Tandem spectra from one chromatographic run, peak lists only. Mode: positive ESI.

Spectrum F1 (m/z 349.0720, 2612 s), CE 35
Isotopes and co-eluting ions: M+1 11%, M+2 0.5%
  244.1825|127
  245.0674|999

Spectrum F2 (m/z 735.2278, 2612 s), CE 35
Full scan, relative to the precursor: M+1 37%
  651.1723|88
  652.2231|592
  653.1797|226
  691.5501|111
  692.3506|999
  693.3736|473
  718.2722|60
  719.3141|40

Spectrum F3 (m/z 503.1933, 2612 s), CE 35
  175.0832|71
  179.1248|99
  290.9160|220
  306.2804|59
  311.2686|305
  323.1665|903
  333.2107|88
  340.7034|100
  341.3281|490
  370.0075|96
  387.3425|159
  426.3426|59
  441.4209|202
  459.3945|205
  483.2475|125
  484.4319|389
  485.3329|999
  494.1352|121

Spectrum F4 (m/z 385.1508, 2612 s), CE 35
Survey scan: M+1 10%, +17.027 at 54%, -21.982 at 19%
  177.1054|122
  223.1101|472
  267.0222|42
  283.2053|40
  295.1945|465
  300.3248|39
  325.2010|999
  339.1408|335
  367.3121|514

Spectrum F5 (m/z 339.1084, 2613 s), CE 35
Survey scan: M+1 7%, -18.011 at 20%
  127.0122|56
  176.9870|935
  279.1712|32
  303.1031|60
  307.2545|70
  321.1824|999
  330.0476|40

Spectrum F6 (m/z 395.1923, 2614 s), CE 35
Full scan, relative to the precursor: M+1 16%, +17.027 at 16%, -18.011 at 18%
  147.0657|199
  169.1046|49
  187.0874|87
  202.9117|71
  230.9753|197
  233.1341|66
  248.7922|101
  253.1818|44
  295.1886|55
  304.9793|60
  320.1950|46
  322.2147|107
  348.6866|178
  351.2336|999
  353.3573|46
  359.2298|142
  367.2886|68
  377.2568|809

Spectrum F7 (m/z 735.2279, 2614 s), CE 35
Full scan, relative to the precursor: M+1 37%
  421.2122|34
  651.2803|100
  652.1860|502
  653.1848|165
  691.3875|76
  692.3301|999
  693.3455|389
  718.2542|60
  719.3539|30

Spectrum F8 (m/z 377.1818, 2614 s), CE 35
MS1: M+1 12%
  144.8949|37
  147.0640|33
  231.0219|363
  289.1315|39
  311.1273|71
  315.2198|83
  329.3713|55
  333.2485|230
  340.9878|95
  345.1241|37
  351.2118|42
  358.4269|48
  359.1709|999
  367.8892|60

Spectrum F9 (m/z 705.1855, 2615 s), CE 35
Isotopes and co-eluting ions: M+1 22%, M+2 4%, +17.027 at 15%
  303.3268|127
  348.9792|63
  435.3694|999
  494.4756|108
  509.5972|48
  524.3220|158
  525.4692|118
  529.4230|166
  547.4669|173
  573.3056|793
  615.4818|63
  624.2903|87
  661.4563|113
  669.4358|102
  672.0745|60
  673.4347|60
  686.2675|596
  687.4388|437

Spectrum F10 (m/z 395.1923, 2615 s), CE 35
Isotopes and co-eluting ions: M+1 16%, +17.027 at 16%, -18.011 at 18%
  123.8411|57
  130.9664|57
  173.0792|56
  232.1202|70
  258.1650|52
  288.7627|74
  315.1211|70
  325.1202|109
  351.3491|215
  352.1768|134
  353.2469|93
  365.2089|70
  368.3277|79
  373.3780|166
  375.2896|56
  378.1125|999
  379.1069|124
  387.4096|96

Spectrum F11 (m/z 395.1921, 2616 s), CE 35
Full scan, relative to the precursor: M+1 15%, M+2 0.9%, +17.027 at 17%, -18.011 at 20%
  146.9297|146
  201.0331|67
  215.1186|87
  233.2789|94
  249.0663|138
  293.1128|51
  309.0410|49
  322.1581|62
  335.3454|51
  349.1538|47
  350.2407|71
  351.1800|804
  357.8008|64
  359.0393|115
  363.2983|70
  377.0773|999
  377.8887|49
  378.8390|121

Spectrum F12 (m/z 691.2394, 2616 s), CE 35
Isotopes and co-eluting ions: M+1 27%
  271.0844|291
  289.2494|345
  403.1961|37
  421.2046|999
  541.3088|48
  559.1938|690

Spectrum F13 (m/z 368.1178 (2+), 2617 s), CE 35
  271.1054|999
  272.2014|59
  284.2422|188
  285.3451|47
  302.1434|221
  310.2234|577
  311.3452|97
  315.1901|51
  324.3326|66
  333.1407|88
  346.2473|86
  403.3306|46
  421.2895|70
  447.2869|89
  465.2069|236
  559.4205|44
  603.2034|177
  604.2473|41

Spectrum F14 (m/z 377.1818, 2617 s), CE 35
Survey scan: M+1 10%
  126.9656|72
  183.0250|89
  230.9930|729
  237.1146|113
  271.1010|118
  272.0780|78
  299.1561|75
  311.2793|108
  315.2050|220
  319.3069|61
  321.3584|58
  331.0632|118
  332.1397|78
  333.3039|491
  341.0271|351
  359.2260|999
  362.3882|81
  368.1601|295

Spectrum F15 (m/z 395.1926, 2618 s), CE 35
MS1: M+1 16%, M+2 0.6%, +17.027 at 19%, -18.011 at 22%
  147.0026|137
  188.0851|63
  227.2593|60
  246.0583|51
  248.2625|48
  248.8766|86
  271.2636|51
  331.1607|46
  348.2567|86
  349.1715|155
  350.0452|101
  351.1326|695
  358.8322|134
  365.3094|63
  367.3872|69
  377.0900|999
  377.7621|65
  380.0234|84

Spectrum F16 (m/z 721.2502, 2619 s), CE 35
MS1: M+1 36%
  247.1653|45
  253.1637|66
  271.1860|999
  272.2354|98
  289.1344|228
  301.1473|185
  385.2560|171
  403.2319|193
  409.2024|53
  421.2238|637
  422.2572|106
  487.2299|61
  505.1548|42
  571.2927|310
  572.3801|89
  589.3048|346
  590.3571|96
  703.3851|53

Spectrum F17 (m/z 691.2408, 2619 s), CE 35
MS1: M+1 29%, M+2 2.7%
  271.1266|339
  289.1290|367
  385.2743|43
  403.3240|57
  420.4200|64
  421.2508|999
  541.2737|77
  559.1934|782

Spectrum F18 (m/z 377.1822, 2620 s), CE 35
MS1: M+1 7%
  132.8365|98
  197.1553|46
  213.0674|45
  215.2441|45
  231.0532|234
  253.0909|43
  271.0191|38
  305.2545|73
  313.2513|43
  315.1631|60
  319.3193|57
  327.1788|49
  328.9279|40
  333.1569|141
  341.1909|123
  359.0158|999
  362.3629|58
  368.0459|112

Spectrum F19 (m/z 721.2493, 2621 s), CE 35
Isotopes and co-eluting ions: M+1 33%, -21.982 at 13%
  253.1367|89
  271.1324|999
  272.1429|122
  273.2203|51
  289.1660|251
  301.1050|232
  343.1628|48
  385.2146|176
  403.2654|194
  409.1719|57
  421.2397|647
  422.3251|93
  487.2529|63
  571.3150|301
  572.3369|106
  589.2440|364
  590.3757|107
  703.3303|67

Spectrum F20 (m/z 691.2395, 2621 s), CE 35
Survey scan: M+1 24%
  271.1393|429
  289.1854|416
  331.2813|33
  385.2759|58
  403.2328|83
  421.2964|999
  457.2570|33
  541.2220|116
  558.3994|48
  559.2852|793
  673.3840|42

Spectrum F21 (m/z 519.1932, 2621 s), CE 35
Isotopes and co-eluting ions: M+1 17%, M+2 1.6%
  371.2344|79
  389.1265|999
  443.2214|123

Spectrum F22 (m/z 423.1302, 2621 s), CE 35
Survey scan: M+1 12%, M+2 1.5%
  174.1196|202
  203.1937|47
  247.0454|59
  259.2060|68
  261.1009|702
  264.2198|57
  275.1967|47
  286.9708|71
  303.0761|54
  305.1201|57
  351.3510|57
  377.0800|68
  387.0053|61
  391.0735|50
  405.2641|999
  406.2148|67
  408.1616|71
  413.6913|67

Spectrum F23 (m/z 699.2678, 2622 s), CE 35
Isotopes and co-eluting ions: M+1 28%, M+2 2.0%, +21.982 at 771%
  309.1223|410
  311.1762|154
  451.4343|75
  471.3790|75
  489.1198|93
  501.1884|85
  507.0390|161
  536.9880|98
  648.2529|156
  649.3350|153
  653.7116|64
  655.3563|134
  662.3756|175
  663.1980|81
  666.2606|117
  667.4060|227
  680.3029|999
  681.4278|662

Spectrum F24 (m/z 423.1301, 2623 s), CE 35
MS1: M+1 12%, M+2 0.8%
  151.0758|47
  156.0966|63
  157.1022|47
  173.9923|378
  261.1392|999
  268.0859|78
  335.1690|47
  341.8844|86
  349.3344|71
  359.2296|52
  361.2155|87
  375.1564|108
  377.4265|45
  379.3547|279
  391.2577|122
  404.1688|306
  405.1927|898
  415.2271|57

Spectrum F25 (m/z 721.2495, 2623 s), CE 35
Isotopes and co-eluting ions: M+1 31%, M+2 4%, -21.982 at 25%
  247.1269|45
  253.1494|59
  271.1612|999
  272.1749|101
  289.1267|258
  301.1150|185
  343.2403|43
  385.2912|161
  403.2536|147
  409.2490|52
  421.2427|673
  422.2960|111
  487.2574|54
  571.2783|286
  572.4058|96
  589.2589|403
  590.3842|98
  703.2925|92

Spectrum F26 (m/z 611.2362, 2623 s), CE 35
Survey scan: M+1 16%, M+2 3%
  317.1086|999
  449.3017|40
  479.1759|270
  593.2856|34

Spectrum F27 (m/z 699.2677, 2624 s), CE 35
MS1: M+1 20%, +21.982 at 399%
  309.2550|328
  311.2382|53
  321.2537|60
  489.1822|64
  501.3351|77
  507.0587|71
  523.3138|67
  645.3925|60
  648.4047|143
  649.3694|140
  655.3235|94
  662.2558|169
  663.2276|120
  666.2283|206
  667.2037|196
  670.4293|72
  680.2426|999
  681.3641|639

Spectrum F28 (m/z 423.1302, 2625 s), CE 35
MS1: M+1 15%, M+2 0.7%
  174.1437|370
  175.0785|99
  201.1565|47
  213.0586|66
  261.1414|999
  344.1988|47
  347.2538|47
  348.4077|49
  359.2734|44
  379.2809|85
  391.3742|74
  394.4853|77
  395.3571|62
  396.3531|47
  405.4008|759
  406.3738|64
  408.1472|160
  409.3709|41

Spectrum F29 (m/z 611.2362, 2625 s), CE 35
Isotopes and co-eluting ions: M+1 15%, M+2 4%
  317.1879|999
  449.1779|32
  479.0643|267
  593.2259|67

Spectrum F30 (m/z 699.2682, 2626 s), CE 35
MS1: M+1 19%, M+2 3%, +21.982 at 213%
  309.1855|404
  311.2336|120
  403.7654|66
  501.2606|94
  507.0151|88
  537.1810|82
  611.2174|147
  613.4798|84
  648.2762|251
  654.1669|75
  655.3077|243
  662.3127|182
  663.3964|115
  666.3204|218
  667.3396|226
  679.1168|86
  680.3072|999
  681.3572|724

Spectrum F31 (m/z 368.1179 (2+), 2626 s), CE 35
  271.1652|999
  272.1614|42
  284.3119|65
  302.1390|238
  310.1921|151
  311.3057|30
  315.1917|49
  333.2675|94
  346.2639|142
  349.1917|52
  403.2768|53
  411.2617|36
  421.2539|62
  447.1936|82
  465.2671|220
  559.2878|49
  603.1623|150

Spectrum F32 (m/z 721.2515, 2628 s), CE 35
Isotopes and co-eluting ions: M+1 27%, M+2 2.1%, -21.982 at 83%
  253.1260|50
  270.2966|74
  271.1486|999
  273.1934|36
  289.2303|281
  301.2082|289
  343.1838|54
  385.1350|178
  403.2683|207
  409.2320|78
  421.2922|781
  469.3094|47
  487.2582|63
  571.3690|357
  588.5815|60
  589.2718|463
  702.3240|66
  703.3962|119

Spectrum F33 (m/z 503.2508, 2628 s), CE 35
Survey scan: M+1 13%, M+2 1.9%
  192.9185|59
  317.3291|94
  321.9355|54
  323.0691|69
  334.7690|51
  341.3138|142
  352.1744|95
  365.2263|44
  387.3775|278
  391.2729|47
  452.2148|62
  457.2943|232
  459.3385|54
  466.2058|62
  473.3806|47
  475.3443|69
  485.2253|999
  486.7747|54

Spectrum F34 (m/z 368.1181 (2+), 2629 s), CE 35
  271.1159|999
  272.1848|60
  284.3118|33
  302.2074|296
  310.2184|70
  315.1977|31
  333.2016|122
  345.4432|35
  346.1919|124
  349.2803|53
  403.3212|48
  411.2257|41
  421.3292|78
  447.1969|73
  465.3067|202
  559.3603|70
  603.2650|158

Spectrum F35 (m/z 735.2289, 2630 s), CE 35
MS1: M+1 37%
  421.2534|66
  651.2193|574
  691.2311|999
  717.3662|52

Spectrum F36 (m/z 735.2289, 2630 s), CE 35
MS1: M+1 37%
  421.2640|50
  603.3268|33
  651.1904|578
  652.2696|39
  691.2835|999
  692.3376|63
  717.2534|69

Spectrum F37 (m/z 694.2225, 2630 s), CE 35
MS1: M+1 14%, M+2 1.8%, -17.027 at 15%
  205.1187|99
  213.0687|88
  231.0401|135
  247.1737|281
  271.1216|133
  273.1902|110
  289.2006|320
  339.0693|253
  357.1553|196
  375.0446|87
  393.1263|280
  425.1000|190
  443.1222|546
  460.4324|126
  461.0893|999
  479.0505|553
  675.2926|90
  676.2857|125

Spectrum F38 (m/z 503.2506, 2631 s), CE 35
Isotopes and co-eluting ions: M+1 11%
  230.9810|90
  255.2859|68
  259.0216|63
  311.3520|59
  340.9391|206
  349.2184|112
  371.2839|103
  383.4272|90
  386.7324|108
  408.9270|86
  421.7318|128
  439.1633|110
  459.1597|317
  465.2443|68
  467.3678|215
  485.2907|999
  488.1243|72
  488.8231|91

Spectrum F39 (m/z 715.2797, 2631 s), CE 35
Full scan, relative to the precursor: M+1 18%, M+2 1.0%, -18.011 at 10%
  423.2159|33
  467.2667|123
  585.2332|32
  627.2685|382
  629.2451|285
  671.2255|999
  678.3746|43
  679.3029|46
  696.2873|277
  697.3687|229

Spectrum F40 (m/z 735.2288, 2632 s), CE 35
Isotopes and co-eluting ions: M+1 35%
  421.2673|57
  651.2230|577
  691.2320|999
  717.3282|60

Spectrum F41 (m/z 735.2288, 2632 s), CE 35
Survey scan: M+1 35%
  421.2772|47
  603.2916|36
  651.2174|588
  652.2653|37
  691.2640|999
  692.3218|62
  717.2646|60

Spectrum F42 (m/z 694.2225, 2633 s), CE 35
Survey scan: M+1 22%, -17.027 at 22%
  204.9558|85
  212.9610|135
  230.9587|177
  247.0839|265
  249.0862|82
  271.1995|118
  273.0320|159
  289.1863|233
  339.1409|268
  357.0776|209
  375.1167|96
  393.0572|213
  424.9789|163
  443.1568|447
  461.0904|999
  478.5228|71
  479.1318|504
  496.8875|72

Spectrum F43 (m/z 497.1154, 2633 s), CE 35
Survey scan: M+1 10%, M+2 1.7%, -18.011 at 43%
  271.2153|117
  347.1053|34
  409.4212|81
  411.4102|40
  422.3406|46
  423.3179|67
  431.0885|48
  432.1763|42
  433.2621|34
  439.8725|85
  441.2845|34
  450.9163|48
  453.2404|716
  465.5117|80
  468.4145|45
  479.2497|999
  481.3314|75
  488.2892|72

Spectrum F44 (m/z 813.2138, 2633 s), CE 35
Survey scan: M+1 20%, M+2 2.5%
  271.1339|493
  403.2579|62
  433.2020|60
  519.2176|999
  645.2264|67
  651.2158|786
  663.2516|245
  681.2375|120
  777.1337|46
  795.1561|431

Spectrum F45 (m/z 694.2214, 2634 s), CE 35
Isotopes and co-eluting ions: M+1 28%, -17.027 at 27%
  205.0622|95
  212.9847|135
  231.0079|187
  247.1199|315
  271.1675|117
  272.9666|183
  289.1576|284
  321.0793|100
  339.0436|269
  357.0112|219
  375.1689|86
  393.1989|205
  411.0242|74
  425.1281|179
  443.0482|523
  461.1475|999
  479.0259|599
  497.0995|89

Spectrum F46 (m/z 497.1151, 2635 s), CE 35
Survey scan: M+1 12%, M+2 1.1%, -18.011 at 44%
  189.0908|69
  335.4116|128
  365.3666|61
  424.2407|105
  432.0085|65
  435.4219|65
  449.2765|106
  451.1488|63
  452.6769|97
  453.3663|909
  461.2453|231
  462.9977|83
  479.0330|999
  479.8568|203
  487.1634|87
  487.9547|164
  488.7977|92
  490.7948|84

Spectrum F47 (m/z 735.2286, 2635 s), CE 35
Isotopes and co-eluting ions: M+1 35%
  421.3518|51
  603.2443|32
  651.1893|548
  652.1912|40
  691.2717|999
  692.3043|71
  717.2516|62

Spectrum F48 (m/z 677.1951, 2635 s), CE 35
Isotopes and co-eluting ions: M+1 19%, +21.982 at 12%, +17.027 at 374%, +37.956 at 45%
  285.1628|318
  317.0430|326
  387.2413|152
  395.0177|286
  500.9939|217
  547.1173|209
  550.3196|220
  580.2233|212
  601.4439|281
  606.8196|294
  607.9625|160
  617.7109|219
  623.3026|264
  633.2752|531
  645.2654|196
  648.3344|154
  658.3965|642
  659.4209|999

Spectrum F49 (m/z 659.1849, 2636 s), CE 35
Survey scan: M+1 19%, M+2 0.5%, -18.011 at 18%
  252.9811|67
  393.0524|68
  435.2233|55
  447.0707|68
  456.8891|118
  483.2596|94
  489.4560|172
  490.5646|80
  519.4847|74
  604.8477|65
  615.2946|496
  622.9213|276
  623.6376|118
  630.7023|55
  639.8495|248
  640.6109|380
  641.3802|999
  642.0714|58

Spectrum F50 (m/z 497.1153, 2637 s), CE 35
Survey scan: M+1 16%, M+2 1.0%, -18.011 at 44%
  248.8899|68
  273.1457|34
  287.3193|31
  335.1694|46
  411.4980|32
  413.3132|42
  421.0760|31
  437.0944|48
  442.5139|69
  451.3508|121
  453.2970|454
  458.3377|35
  461.0980|284
  469.1481|55
  472.3044|31
  478.5536|209
  479.1671|999
  480.3529|76

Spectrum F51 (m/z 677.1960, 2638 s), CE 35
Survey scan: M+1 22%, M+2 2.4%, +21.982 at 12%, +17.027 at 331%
  289.2357|81
  301.1567|77
  305.0334|76
  335.3909|64
  419.2869|101
  490.9326|95
  497.3978|93
  515.3904|88
  552.1292|73
  588.2748|137
  623.2586|186
  632.3019|90
  633.1960|163
  641.0350|91
  645.3419|128
  658.2431|271
  659.3614|999
  667.8449|96

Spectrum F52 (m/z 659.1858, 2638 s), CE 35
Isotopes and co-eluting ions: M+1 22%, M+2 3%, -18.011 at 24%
  301.0088|159
  321.2892|136
  439.2195|146
  458.2462|85
  465.4749|144
  483.4547|118
  497.3325|237
  570.3504|91
  587.3215|125
  588.5429|92
  605.4294|81
  615.5434|313
  621.7726|84
  623.6908|81
  633.5157|191
  634.2736|96
  640.5634|623
  641.2861|999

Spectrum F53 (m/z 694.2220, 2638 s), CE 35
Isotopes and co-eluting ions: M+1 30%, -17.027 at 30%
  205.1476|86
  213.0947|122
  230.9030|151
  247.1040|268
  271.2031|86
  273.0172|139
  289.1155|224
  303.0923|121
  339.0896|217
  357.0983|176
  375.0519|111
  393.0526|267
  411.0048|78
  425.0509|160
  443.1444|447
  461.0569|999
  478.9247|640
  496.9287|83

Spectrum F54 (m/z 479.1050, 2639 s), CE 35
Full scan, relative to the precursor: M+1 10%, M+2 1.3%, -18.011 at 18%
  213.1255|290
  214.1607|53
  253.0396|89
  303.2044|52
  312.1936|47
  317.2797|168
  329.1176|233
  330.1913|997
  331.1808|541
  347.1019|81
  348.1757|324
  349.2119|111
  433.1187|100
  434.2383|146
  443.2611|311
  447.7753|54
  460.3243|325
  461.2419|999

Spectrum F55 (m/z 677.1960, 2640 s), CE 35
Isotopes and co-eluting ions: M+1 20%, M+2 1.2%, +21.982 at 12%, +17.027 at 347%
  305.2296|88
  392.9891|149
  421.0368|99
  447.2057|118
  453.3463|109
  497.4977|102
  501.4254|131
  515.3331|165
  528.2343|83
  601.3317|83
  626.4744|104
  632.4935|193
  633.5069|249
  645.3293|186
  654.3445|78
  658.4356|587
  659.3024|999
  669.9724|94

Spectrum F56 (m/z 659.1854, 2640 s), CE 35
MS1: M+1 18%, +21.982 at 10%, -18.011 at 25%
  336.9819|72
  353.0362|76
  375.2378|89
  437.4408|70
  439.2679|148
  471.1948|86
  483.3990|85
  496.0578|116
  537.5134|77
  579.2210|69
  596.7137|74
  604.8613|84
  615.3176|86
  620.3990|95
  622.4637|97
  623.6266|198
  640.4592|847
  641.3291|999

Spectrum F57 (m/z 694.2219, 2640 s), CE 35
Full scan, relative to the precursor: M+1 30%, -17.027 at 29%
  205.1231|107
  212.9623|130
  230.9485|171
  247.0713|285
  271.1034|80
  273.0952|161
  289.1315|215
  303.0848|91
  339.1056|234
  357.1630|161
  375.1072|85
  393.0571|275
  411.1365|72
  425.1358|192
  443.1273|426
  461.0272|999
  479.0010|600
  496.9974|72

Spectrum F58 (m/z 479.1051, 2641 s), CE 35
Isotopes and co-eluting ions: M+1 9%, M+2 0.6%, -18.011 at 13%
  181.0478|75
  213.2089|190
  214.0692|104
  303.1964|86
  312.2556|95
  313.1570|113
  317.1716|142
  329.1924|244
  330.1821|999
  331.1366|548
  332.2496|42
  347.0288|53
  348.2628|164
  402.1912|57
  411.9887|82
  442.7609|174
  443.4310|44
  461.3317|575

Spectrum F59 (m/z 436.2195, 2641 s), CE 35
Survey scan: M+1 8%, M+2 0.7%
  147.0056|36
  226.7832|47
  274.2288|197
  303.3513|54
  308.3552|65
  350.9708|47
  363.1195|58
  373.3546|47
  378.3061|43
  390.0391|97
  391.3841|94
  395.4015|128
  400.1659|69
  405.0205|69
  416.6936|36
  417.4091|999
  418.2465|215
  426.7884|144

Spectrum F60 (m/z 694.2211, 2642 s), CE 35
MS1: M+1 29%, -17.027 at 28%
  205.1233|97
  213.0105|123
  230.9466|155
  247.0961|270
  249.0626|66
  271.2318|92
  273.0820|142
  289.1277|243
  303.2020|70
  339.1825|192
  357.1636|149
  375.1196|101
  393.0400|256
  425.0084|155
  443.0677|489
  461.0371|999
  478.9236|642
  496.9294|76

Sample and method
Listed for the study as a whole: Petroselinum crispum, blank sample
Instrument: LTQ-FT (Thermo Fisher Scientific)
Run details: tissue: shoot; cultivar: Paramount; organism: Petroselinum crispum; treatment: cultivation shelf grown, 15N labeled
Study: LC-MS analysis of parsley
Repository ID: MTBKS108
